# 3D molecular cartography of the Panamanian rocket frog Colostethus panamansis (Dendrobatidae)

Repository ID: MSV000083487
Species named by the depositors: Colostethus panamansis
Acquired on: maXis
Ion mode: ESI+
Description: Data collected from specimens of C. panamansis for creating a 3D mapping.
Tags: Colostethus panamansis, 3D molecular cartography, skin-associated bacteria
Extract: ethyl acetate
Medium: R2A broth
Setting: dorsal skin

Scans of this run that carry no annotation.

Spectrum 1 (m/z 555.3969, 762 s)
mz: [136.061,487.375,204.126,470.343,237.112,221.080,223.061,552.639,123.039,335.291,488.385,357.065,225.047,285.008,191.176,271.109,351.137,243.057,299.061,195.064,195.099,238.112]
h: [1.00,0.30,0.18,0.16,0.14,0.13,0.13,0.12,0.11,0.10,0.09,0.09,0.09,0.09,0.09,0.09,0.09,0.08,0.08,0.08,0.08,0.08]

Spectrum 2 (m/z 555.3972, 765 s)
mz: [136.062,487.372,204.125,552.635,355.065,488.376,223.066,335.291,221.112,223.094,307.315,135.083,247.136,351.169,299.060,300.066,191.187,356.077,193.187,261.141,277.209,293.230]
h: [1.00,0.59,0.41,0.16,0.14,0.14,0.13,0.10,0.08,0.08,0.08,0.07,0.07,0.06,0.06,0.06,0.06,0.06,0.06,0.06,0.06,0.06]

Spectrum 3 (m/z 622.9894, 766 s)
mz: [540.005,477.992,558.013,393.964,413.979,455.994,331.949,475.988,415.969,309.960,351.960,541.006,411.998,289.941,290.930,621.409,269.931,479.000,619.338,334.936,560.512,253.113]
h: [1.00,0.37,0.25,0.20,0.18,0.17,0.16,0.15,0.14,0.11,0.10,0.10,0.08,0.08,0.08,0.08,0.08,0.08,0.07,0.07,0.07,0.06]

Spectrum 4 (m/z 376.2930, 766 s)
mz: [319.145,291.145,181.087,320.193,320.245,135.077,374.233,181.153,261.165,213.091,257.166,321.143,374.299,133.101,153.105,373.201]
h: [1.00,0.86,0.65,0.61,0.60,0.58,0.58,0.56,0.52,0.51,0.50,0.50,0.50,0.49,0.46,0.46]

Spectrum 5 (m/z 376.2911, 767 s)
mz: [149.027,204.053,343.113,202.088,331.282,123.082,119.089,250.159,111.043]
h: [1.00,0.98,0.76,0.74,0.70,0.69,0.59,0.58,0.54]

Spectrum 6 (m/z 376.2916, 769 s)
mz: [148.108,149.025,359.309,249.107,123.087,306.096,254.122,360.247,374.339,162.110,205.081,221.170,209.874,374.300,331.197,181.192,242.143]
h: [1.00,0.95,0.91,0.88,0.87,0.85,0.81,0.81,0.80,0.79,0.79,0.71,0.69,0.69,0.67,0.66,0.65]

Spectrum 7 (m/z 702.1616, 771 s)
mz: [355.070,299.062,359.027,223.063,225.041,356.069,371.096,285.006,357.066,360.027,286.009,341.016,297.081,167.054,429.087,361.036,300.057,372.103,281.053,430.085,303.021,227.026]
h: [1.00,0.73,0.62,0.51,0.44,0.40,0.29,0.25,0.25,0.24,0.19,0.17,0.17,0.17,0.15,0.14,0.13,0.12,0.12,0.12,0.12,0.11]

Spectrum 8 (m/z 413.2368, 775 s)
mz: [301.139,189.015,302.141,209.078,179.077,336.225,171.001,251.089,411.212,325.197,187.155,135.085,121.102,339.169,351.245,238.063,239.135,138.095,376.314,285.128,293.125,337.152]
h: [1.00,0.35,0.21,0.13,0.09,0.08,0.07,0.07,0.07,0.04,0.04,0.04,0.04,0.04,0.04,0.04,0.04,0.04,0.04,0.04,0.03,0.03]

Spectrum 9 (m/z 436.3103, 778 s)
mz: [149.023,179.034,193.128,150.024,133.030,252.080,265.144,167.085,227.198,371.212,325.162,175.106,182.125,349.233,234.103,261.185,391.129,270.951,391.232,191.022,372.729,149.122]
h: [1.00,0.10,0.09,0.09,0.07,0.07,0.07,0.07,0.07,0.06,0.06,0.06,0.06,0.06,0.06,0.05,0.05,0.05,0.05,0.05,0.05,0.05]

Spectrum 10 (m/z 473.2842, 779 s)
mz: [361.192,305.128,249.064,362.194,417.253,306.129,291.117,347.175,471.357,248.031,305.189,307.131,149.129,267.120,413.300,301.150,205.129,311.198,209.074,251.035,211.093,291.217]
h: [1.00,0.69,0.25,0.25,0.15,0.11,0.06,0.06,0.06,0.05,0.05,0.05,0.04,0.04,0.04,0.04,0.04,0.04,0.04,0.04,0.04,0.04]

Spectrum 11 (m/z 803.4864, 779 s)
mz: [413.264,414.275,301.140,302.150,681.291,801.622,800.635,137.057,403.188,171.007,425.139,163.076,172.002,413.212,210.083,513.472,242.848,213.159,739.358,223.127,488.236,193.014]
h: [1.00,0.29,0.18,0.06,0.06,0.05,0.04,0.04,0.04,0.04,0.04,0.04,0.04,0.04,0.03,0.03,0.03,0.03,0.03,0.03,0.03,0.03]

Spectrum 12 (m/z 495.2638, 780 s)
mz: [123.084,493.247,385.111,109.102,123.041,251.093,226.049,197.190,209.092,227.018,242.294,453.186,153.017,263.207,367.169,381.295,137.099,288.170,433.281,402.273,308.186,448.400]
h: [1.00,0.99,0.85,0.84,0.80,0.79,0.70,0.68,0.65,0.65,0.62,0.61,0.60,0.60,0.60,0.57,0.56,0.55,0.54,0.53,0.52,0.52]

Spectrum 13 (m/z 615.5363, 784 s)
mz: [559.511,193.085,145.142,233.100,613.417,613.566,254.828,99.064,359.207,167.086,181.082,218.106,230.941,231.063,367.146,283.175,337.157,560.505,248.094,441.271,129.105,189.134]
h: [1.00,0.69,0.67,0.48,0.45,0.45,0.44,0.42,0.42,0.41,0.40,0.39,0.39,0.38,0.37,0.37,0.37,0.36,0.36,0.35,0.34,0.34]

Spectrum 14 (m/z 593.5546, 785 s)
mz: [310.310,309.325,327.332,311.310,590.553,425.253,329.124,157.116,240.089,320.309,217.105,341.171,209.135,537.178,328.338,245.161,553.418,253.140,395.222,119.086,511.146,357.162]
h: [1.00,0.25,0.13,0.11,0.09,0.06,0.05,0.05,0.05,0.05,0.05,0.05,0.05,0.05,0.05,0.05,0.05,0.05,0.04,0.04,0.04,0.04]

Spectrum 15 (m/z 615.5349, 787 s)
mz: [559.508,518.284,100.116,176.062,355.134,197.079,353.159,560.152,293.132,454.208,321.124,614.014,335.197,200.081,282.052,351.179,189.016,181.082,367.177,403.158,517.297,389.141]
h: [1.00,0.42,0.40,0.37,0.35,0.34,0.31,0.31,0.31,0.30,0.29,0.29,0.29,0.27,0.27,0.27,0.26,0.25,0.25,0.25,0.25,0.24]

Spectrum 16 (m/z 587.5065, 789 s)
mz: [585.525,245.167,125.022,253.143,331.266,149.127,325.132,395.260,433.168,530.432,109.058,469.282,247.199,430.371,163.072,237.126,388.255,471.176,389.270,329.173,357.195,335.141]
h: [1.00,0.78,0.76,0.71,0.69,0.67,0.64,0.64,0.63,0.62,0.61,0.58,0.57,0.56,0.55,0.54,0.53,0.53,0.52,0.50,0.50,0.49]

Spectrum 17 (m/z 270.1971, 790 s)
mz: [225.160,168.101,207.146,167.119,169.087,226.149,98.062,140.107,97.065,126.090,208.154,112.075,174.118,99.066,227.162,123.078,145.089,150.090,132.990,195.139,114.992,113.064]
h: [1.00,0.46,0.23,0.21,0.20,0.18,0.16,0.12,0.08,0.07,0.05,0.05,0.04,0.04,0.04,0.03,0.03,0.03,0.03,0.03,0.03,0.03]

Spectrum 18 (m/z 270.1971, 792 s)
mz: [225.158,168.102,207.148,226.143,126.091,167.117,98.060,169.085,140.106,112.076,141.111,167.072,179.118,100.077,181.133,158.089,186.065,144.043,160.102,124.113,227.152,208.161]
h: [1.00,0.43,0.28,0.17,0.15,0.10,0.10,0.07,0.07,0.06,0.05,0.05,0.04,0.03,0.03,0.02,0.02,0.02,0.02,0.02,0.02,0.02]

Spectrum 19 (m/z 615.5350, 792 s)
mz: [559.522,613.567,613.533,221.115,503.302,308.133,181.082,235.130,182.190,116.037,231.060,267.118,167.056,343.197,101.063,127.145,285.197,560.134,293.134,299.302,239.085,258.124]
h: [1.00,0.87,0.81,0.76,0.72,0.68,0.68,0.66,0.65,0.64,0.62,0.62,0.62,0.61,0.60,0.60,0.59,0.57,0.56,0.54,0.51,0.51]

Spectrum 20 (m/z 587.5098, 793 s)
mz: [181.089,417.372,529.065,334.965,283.119,459.247,217.097,127.084,249.199,192.066,499.484,297.098,305.139,169.092,493.419,221.117,567.354,269.145,585.484,531.219,354.135,585.381]
h: [1.00,0.77,0.77,0.73,0.72,0.71,0.65,0.63,0.63,0.62,0.58,0.56,0.56,0.55,0.55,0.53,0.53,0.52,0.52,0.51,0.51,0.51]

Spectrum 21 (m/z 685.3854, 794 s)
mz: [179.068,497.277,355.071,552.323,683.634,571.481,220.101,413.220,218.070,315.207,221.145,401.212,683.555,683.287,330.323,495.258,233.184,397.195,435.287,133.089,624.994,305.018]
h: [1.00,0.91,0.91,0.90,0.90,0.88,0.87,0.83,0.79,0.73,0.71,0.69,0.69,0.68,0.68,0.68,0.67,0.67,0.66,0.65,0.65,0.64]

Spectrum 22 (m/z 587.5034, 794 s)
mz: [585.493,333.141,369.174,376.318,469.200,237.108,285.059,288.178,229.126,108.055,320.107,234.189,163.002,250.065,381.269,187.145,205.044,545.225,279.111,571.462,197.071,584.273]
h: [1.00,0.90,0.87,0.76,0.75,0.74,0.71,0.70,0.65,0.63,0.63,0.62,0.59,0.56,0.56,0.56,0.55,0.55,0.54,0.54,0.53,0.53]

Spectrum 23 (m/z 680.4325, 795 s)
mz: [551.326,607.392,495.265,663.453,496.266,552.327,439.202,608.397,440.202,677.408,664.452,642.469,665.460,609.407,497.271,389.333,607.057,579.022,289.138,551.248,384.138,677.514]
h: [1.00,0.94,0.61,0.54,0.43,0.39,0.22,0.20,0.17,0.16,0.12,0.09,0.09,0.08,0.07,0.07,0.07,0.06,0.06,0.06,0.05,0.05]

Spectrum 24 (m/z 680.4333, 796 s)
mz: [495.264,551.329,607.390,663.452,496.272,552.333,608.393,439.203,664.454,497.267,440.203,642.463,383.135,609.411,607.324,316.996,227.200,553.314,115.086,591.286,147.114,157.081]
h: [1.00,0.99,0.77,0.48,0.34,0.33,0.32,0.27,0.20,0.07,0.07,0.06,0.05,0.05,0.05,0.04,0.02,0.02,0.02,0.02,0.02,0.02]

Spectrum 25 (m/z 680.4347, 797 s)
mz: [495.265,551.327,607.389,663.450,608.389,552.330,496.269,664.457,439.201,553.332,440.209,497.270,383.139,609.401,665.454,677.417,642.465,643.467,137.053,363.176,292.203,441.191]
h: [1.00,0.88,0.71,0.50,0.37,0.28,0.25,0.23,0.16,0.09,0.08,0.06,0.06,0.06,0.04,0.03,0.02,0.02,0.02,0.01,0.01,0.01]

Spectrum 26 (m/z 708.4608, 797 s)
mz: [495.264,551.331,607.391,663.451,608.391,552.330,496.260,664.454,609.402,123.118,439.204,497.276,705.516,665.469,551.394,562.360,101.079,107.053,495.215,482.245,706.439,210.080]
h: [1.00,0.96,0.94,0.66,0.56,0.49,0.35,0.31,0.15,0.14,0.12,0.10,0.09,0.09,0.08,0.08,0.07,0.07,0.07,0.06,0.06,0.06]

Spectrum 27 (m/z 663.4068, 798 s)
mz: [495.264,551.327,439.200,496.268,607.387,552.326,608.389,440.200,219.027,316.993,383.140,497.271,123.039,553.344,197.074,307.123,516.424,384.149,363.173,401.154,609.400,123.113]
h: [1.00,0.88,0.46,0.44,0.37,0.28,0.13,0.07,0.06,0.06,0.05,0.05,0.04,0.04,0.04,0.03,0.03,0.03,0.03,0.03,0.03,0.03]

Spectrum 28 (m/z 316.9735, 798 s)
mz: [273.006,274.007,177.125,275.005,171.069,291.022,164.991,273.056,123.119,144.042,247.062,315.186,113.058]
h: [1.00,0.22,0.08,0.08,0.07,0.07,0.07,0.07,0.06,0.06,0.06,0.06,0.05]

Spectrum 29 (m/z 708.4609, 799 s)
mz: [551.328,607.394,495.264,663.455,608.395,552.333,664.454,496.269,439.200,553.335,609.399,316.999,497.267,440.207,496.335,665.458,321.126,237.106,383.145,229.145,650.929,309.158]
h: [1.00,0.78,0.67,0.62,0.37,0.32,0.24,0.17,0.11,0.09,0.09,0.09,0.04,0.04,0.04,0.04,0.04,0.03,0.03,0.03,0.03,0.03]

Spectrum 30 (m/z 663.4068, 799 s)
mz: [495.265,551.328,439.203,607.392,496.269,552.336,608.389,440.201,383.146,609.401,497.275,363.170,553.335,147.116,554.336,121.101,189.168,307.114,273.007,279.125,327.075,384.140]
h: [1.00,0.48,0.36,0.35,0.25,0.18,0.12,0.07,0.05,0.04,0.03,0.03,0.03,0.03,0.02,0.02,0.02,0.02,0.02,0.02,0.02,0.02]

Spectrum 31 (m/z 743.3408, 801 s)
mz: [685.436,686.439,687.431,316.994,687.499,377.354,223.101,167.063,401.991,741.517,288.886,151.082,323.170,703.457,189.058,575.331,249.178,254.153,685.367,327.232,683.335,378.114]
h: [1.00,0.39,0.17,0.08,0.06,0.05,0.05,0.04,0.04,0.04,0.04,0.04,0.04,0.04,0.04,0.04,0.04,0.04,0.04,0.04,0.04,0.04]

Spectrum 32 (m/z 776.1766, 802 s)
mz: [355.070,299.061,359.029,223.064,429.090,371.101,356.069,167.055,357.066,225.044,373.087,285.010,360.025,281.052,300.062,361.028,301.058,297.080,445.114,224.065,372.105,341.014]
h: [1.00,0.43,0.42,0.32,0.30,0.27,0.26,0.16,0.16,0.16,0.15,0.13,0.12,0.12,0.11,0.10,0.10,0.09,0.08,0.08,0.07,0.07]

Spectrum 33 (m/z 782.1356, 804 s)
mz: [357.065,355.068,356.067,299.060,300.062,301.061,361.028,359.027,373.098,358.065,223.063,371.102,225.046,447.118,224.063,287.004,431.083,430.087,302.059,124.090,283.044,360.028]
h: [1.00,0.90,0.67,0.65,0.62,0.59,0.53,0.52,0.49,0.45,0.45,0.31,0.28,0.24,0.22,0.21,0.21,0.21,0.18,0.18,0.16,0.16]

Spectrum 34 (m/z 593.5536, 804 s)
mz: [310.307,311.311,309.322,327.333,123.045,309.294,235.101,357.158,591.510,590.055,300.305,256.213,480.211,558.221,212.155,316.995,319.098,305.092,237.103,349.201,377.158,207.140]
h: [1.00,0.56,0.29,0.18,0.08,0.06,0.06,0.06,0.06,0.05,0.05,0.05,0.05,0.05,0.05,0.05,0.05,0.05,0.05,0.05,0.05,0.05]

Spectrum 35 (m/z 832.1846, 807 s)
mz: [355.069,356.070,239.094,299.061,300.056,360.027,357.066,167.058,429.086,240.101,344.975,221.083,281.048,173.081,225.039,416.030,359.026,503.100,301.060,418.038,345.194,432.080]
h: [1.00,0.44,0.41,0.37,0.22,0.20,0.19,0.16,0.12,0.12,0.12,0.12,0.11,0.10,0.09,0.09,0.09,0.08,0.08,0.07,0.07,0.07]

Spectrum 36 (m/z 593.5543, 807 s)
mz: [310.309,327.337,311.316,309.320,159.113,219.105,233.172,329.083,111.109,338.339,536.405,468.376,195.101,475.364,123.041,351.170,517.284,249.117,304.059,207.092,292.191,284.141]
h: [1.00,0.20,0.20,0.07,0.06,0.06,0.04,0.04,0.04,0.04,0.04,0.04,0.04,0.03,0.03,0.03,0.03,0.03,0.03,0.03,0.03,0.03]

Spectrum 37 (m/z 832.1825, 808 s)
mz: [355.069,299.060,239.096,359.027,356.072,415.032,167.055,357.068,281.049,300.062,240.095,344.980,373.077,429.088,225.045,221.086,301.059,430.086,503.114,227.031,431.088,416.030]
h: [1.00,0.44,0.38,0.29,0.25,0.24,0.23,0.20,0.15,0.15,0.12,0.11,0.10,0.10,0.09,0.09,0.07,0.07,0.07,0.06,0.06,0.06]

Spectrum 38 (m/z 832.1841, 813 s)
mz: [355.069,299.060,239.093,356.069,359.027,167.055,225.043,300.060,429.085,357.068,373.079,415.034,281.048,285.008,240.093,221.083,416.038,301.060,344.977,226.042,168.054,417.039]
h: [1.00,0.63,0.44,0.33,0.24,0.24,0.20,0.18,0.17,0.16,0.14,0.13,0.13,0.12,0.10,0.10,0.08,0.08,0.07,0.06,0.06,0.06]

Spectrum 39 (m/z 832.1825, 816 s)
mz: [355.068,299.060,239.094,356.070,167.055,359.027,225.042,415.038,357.068,429.088,240.095,281.050,221.081,300.062,285.011,416.035,360.028,373.079,149.044,503.105,301.059,418.994]
h: [1.00,0.69,0.52,0.35,0.27,0.25,0.21,0.18,0.17,0.15,0.11,0.11,0.11,0.11,0.11,0.10,0.10,0.09,0.09,0.08,0.08,0.06]

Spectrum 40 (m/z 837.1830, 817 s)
mz: [355.067,356.070,299.061,357.066,239.094,167.055,300.062,301.059,359.028,225.041,416.038,240.095,415.035,361.024,417.032,221.085,241.094,360.027,285.009,358.068,281.050,431.086]
h: [1.00,0.79,0.79,0.73,0.68,0.48,0.46,0.37,0.28,0.28,0.25,0.25,0.23,0.22,0.20,0.19,0.19,0.19,0.19,0.18,0.16,0.16]

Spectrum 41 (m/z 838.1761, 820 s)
mz: [357.069,299.063,355.067,301.059,239.094,356.071,358.068,300.064,241.092,167.056,225.043,240.097,361.027,360.028,359.029,415.038,227.039,417.036,285.006,418.032,362.027,359.070]
h: [1.00,0.91,0.89,0.77,0.73,0.65,0.62,0.42,0.41,0.39,0.31,0.31,0.29,0.26,0.25,0.20,0.19,0.19,0.17,0.16,0.15,0.15]

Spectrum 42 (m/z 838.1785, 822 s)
mz: [355.069,357.067,356.071,239.095,299.062,300.061,301.059,167.056,358.069,241.093,225.043,359.026,240.097,361.024,417.035,302.059,360.028,418.032,416.041,359.061,431.086,283.045]
h: [1.00,0.88,0.77,0.72,0.57,0.44,0.40,0.39,0.34,0.32,0.28,0.27,0.26,0.25,0.23,0.23,0.21,0.20,0.14,0.14,0.13,0.13]

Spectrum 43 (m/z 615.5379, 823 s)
mz: [613.543,255.233,322.400,612.556,215.196,270.166,357.089,557.511,193.046,466.233,354.193,497.372,161.096,333.197,374.304,283.258,581.457,390.155]
h: [1.00,0.65,0.62,0.61,0.55,0.52,0.49,0.48,0.47,0.47,0.44,0.44,0.44,0.42,0.42,0.41,0.41,0.40]

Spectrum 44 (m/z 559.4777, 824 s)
mz: [557.438,515.324,533.985,181.046,411.199,195.091,261.079,443.197,115.077,212.097,231.029,273.173,336.146]
h: [1.00,0.33,0.26,0.25,0.24,0.22,0.22,0.22,0.21,0.21,0.21,0.20,0.20]

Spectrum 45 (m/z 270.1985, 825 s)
mz: [225.160,168.102,226.150,169.085,140.105,167.113,126.093,98.100,179.113,100.074,213.137,227.171,224.123,99.062,237.077,107.085,224.165,148.087,169.111,141.111,183.064,268.065]
h: [1.00,0.48,0.29,0.23,0.16,0.10,0.10,0.08,0.05,0.05,0.05,0.05,0.04,0.04,0.04,0.04,0.04,0.04,0.04,0.04,0.04,0.04]

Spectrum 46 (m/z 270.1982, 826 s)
mz: [225.159,168.100,140.107,226.141,167.118,207.151,169.084,141.090,169.103,212.129,126.092,182.117,97.072,155.117,184.117,112.076,213.108,228.997,136.074,171.122,142.095,150.090]
h: [1.00,0.65,0.52,0.51,0.33,0.22,0.16,0.14,0.10,0.09,0.08,0.07,0.07,0.07,0.07,0.06,0.06,0.06,0.06,0.05,0.05,0.05]

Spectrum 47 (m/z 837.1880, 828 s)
mz: [357.068,299.060,355.067,356.067,167.059,239.094,225.044,300.058,301.058,358.072,241.090,416.036,359.030,417.035,221.081,360.026,285.008,361.025,240.092,281.054,150.044,430.090]
h: [1.00,0.90,0.78,0.65,0.64,0.54,0.47,0.42,0.35,0.27,0.27,0.25,0.25,0.24,0.23,0.23,0.20,0.18,0.17,0.14,0.14,0.13]

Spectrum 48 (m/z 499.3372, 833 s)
mz: [273.178,274.183,228.028,132.987,391.748,466.221,299.126,191.183,293.169,150.138,236.102,385.274,271.159,351.154,139.066,381.134,267.116,125.094,466.175,223.093,103.011,179.069]
h: [1.00,0.31,0.14,0.08,0.08,0.08,0.07,0.07,0.07,0.07,0.06,0.06,0.06,0.06,0.06,0.06,0.06,0.06,0.06,0.05,0.05,0.05]

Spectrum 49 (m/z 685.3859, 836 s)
mz: [683.634,357.056,499.366,273.183,103.075,164.081,223.061,383.308,101.074,616.597,241.095,295.155,361.050,298.129,351.179,427.246,515.467,163.150,299.133,401.128,367.173,235.102]
h: [1.00,0.69,0.62,0.61,0.57,0.54,0.53,0.52,0.51,0.50,0.49,0.48,0.48,0.47,0.46,0.44,0.44,0.43,0.43,0.41,0.41,0.40]

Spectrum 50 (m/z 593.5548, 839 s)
mz: [310.309,309.325,327.335,311.310,328.331,226.182,179.102,338.352,219.071,204.143,282.284,361.239,591.393,153.051,160.075,300.319,301.065,517.289,260.067,381.149,352.169,168.057]
h: [1.00,0.30,0.29,0.13,0.11,0.06,0.05,0.05,0.05,0.05,0.05,0.05,0.05,0.04,0.04,0.04,0.04,0.04,0.04,0.04,0.04,0.04]

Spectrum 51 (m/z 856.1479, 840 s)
mz: [357.066,355.066,356.069,360.032,299.059,358.070,373.091,361.027,359.032,285.013,223.061,300.064,167.054,287.009,375.081,372.103,432.098,227.035,446.134,371.102,429.084,301.066]
h: [1.00,0.84,0.66,0.60,0.48,0.46,0.39,0.32,0.31,0.31,0.29,0.29,0.29,0.25,0.25,0.23,0.23,0.23,0.22,0.20,0.20,0.20]

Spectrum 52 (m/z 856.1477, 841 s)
mz: [356.069,299.063,357.066,355.070,225.048,223.062,373.102,343.016,361.026,300.057,358.076,301.061,431.091,285.005,286.016,360.026,375.085,795.339,853.441,237.108,615.582,430.097]
h: [1.00,0.88,0.70,0.68,0.67,0.47,0.46,0.42,0.39,0.38,0.30,0.30,0.29,0.28,0.26,0.24,0.20,0.19,0.19,0.18,0.18,0.17]

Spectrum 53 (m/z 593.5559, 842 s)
mz: [310.310,309.329,327.339,311.311,237.109,205.150,211.143,300.130,177.089,196.133,313.028,590.448,231.019,338.337,591.375,334.152,251.030,305.211,263.146,150.106,299.309,572.980]
h: [1.00,0.34,0.30,0.27,0.14,0.09,0.07,0.06,0.05,0.05,0.05,0.05,0.05,0.05,0.05,0.05,0.05,0.05,0.05,0.05,0.05,0.05]

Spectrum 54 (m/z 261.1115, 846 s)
mz: [189.131,201.099,177.112,244.158,179.110,205.105,221.154,259.108,186.110,164.111,242.092,156.085,187.075,217.115,173.097,178.064,144.085,161.109,174.098]
h: [1.00,0.99,0.94,0.94,0.92,0.92,0.90,0.89,0.86,0.82,0.80,0.77,0.74,0.74,0.72,0.72,0.71,0.70,0.69]

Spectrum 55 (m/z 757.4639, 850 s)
mz: [226.950,362.926,420.887,352.895,216.922,691.515,389.249,488.870,488.938,620.506,393.006,279.122,463.319,361.249,550.999,251.052,574.065,97.060,138.106,631.384,631.298,158.963]
h: [1.00,0.54,0.51,0.49,0.40,0.26,0.21,0.20,0.19,0.18,0.17,0.16,0.16,0.16,0.15,0.14,0.14,0.14,0.14,0.14,0.13,0.13]

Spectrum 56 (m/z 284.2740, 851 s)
mz: [266.281,226.143,140.109,224.119,197.080,224.237,154.085,183.102,227.126,269.171,174.097,125.008,148.934,268.288,150.108]
h: [1.00,0.52,0.40,0.36,0.31,0.30,0.30,0.30,0.30,0.30,0.29,0.25,0.25,0.25,0.23]

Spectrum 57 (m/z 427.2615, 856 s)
mz: [298.162,382.234,299.168,195.101,409.282,336.228,381.281,270.168,167.102,181.086,280.155,410.284,107.086,213.114,364.220,279.176,337.228,210.146,325.209,168.111,383.268,383.242]
h: [1.00,0.79,0.26,0.24,0.21,0.20,0.20,0.17,0.16,0.15,0.15,0.14,0.13,0.12,0.11,0.11,0.11,0.10,0.09,0.09,0.09,0.07]

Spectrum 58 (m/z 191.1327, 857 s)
mz: [126.088,129.102,121.064,165.075,149.059,150.090,166.084,165.019,164.072,179.090,132.073,118.073,191.132,120.083,103.139,175.104,133.978,134.099,111.090,180.095,125.084,124.075]
h: [1.00,0.83,0.79,0.71,0.62,0.57,0.53,0.52,0.46,0.44,0.42,0.35,0.35,0.34,0.33,0.33,0.32,0.32,0.30,0.30,0.29,0.28]

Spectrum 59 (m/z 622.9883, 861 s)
mz: [540.005,477.989,558.015,393.973,455.986,475.995,415.972,331.956,351.958,541.006,413.975,352.955,125.992,269.940,373.955,353.956,457.984,391.968,291.936,602.014,496.006,478.988]
h: [1.00,0.37,0.31,0.30,0.26,0.22,0.17,0.13,0.12,0.12,0.11,0.07,0.07,0.07,0.07,0.07,0.06,0.06,0.06,0.05,0.05,0.05]

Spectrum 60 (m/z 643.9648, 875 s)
mz: [412.657,466.358,163.016,262.838,400.832,458.762,538.850,481.770,482.080,542.390,550.064,511.903,342.797,479.177,514.364,478.723,278.103,98.991,416.302,483.164,558.019,238.968]
h: [1.00,0.86,0.82,0.78,0.77,0.73,0.73,0.69,0.68,0.67,0.67,0.66,0.61,0.59,0.58,0.57,0.56,0.55,0.54,0.54,0.52,0.51]
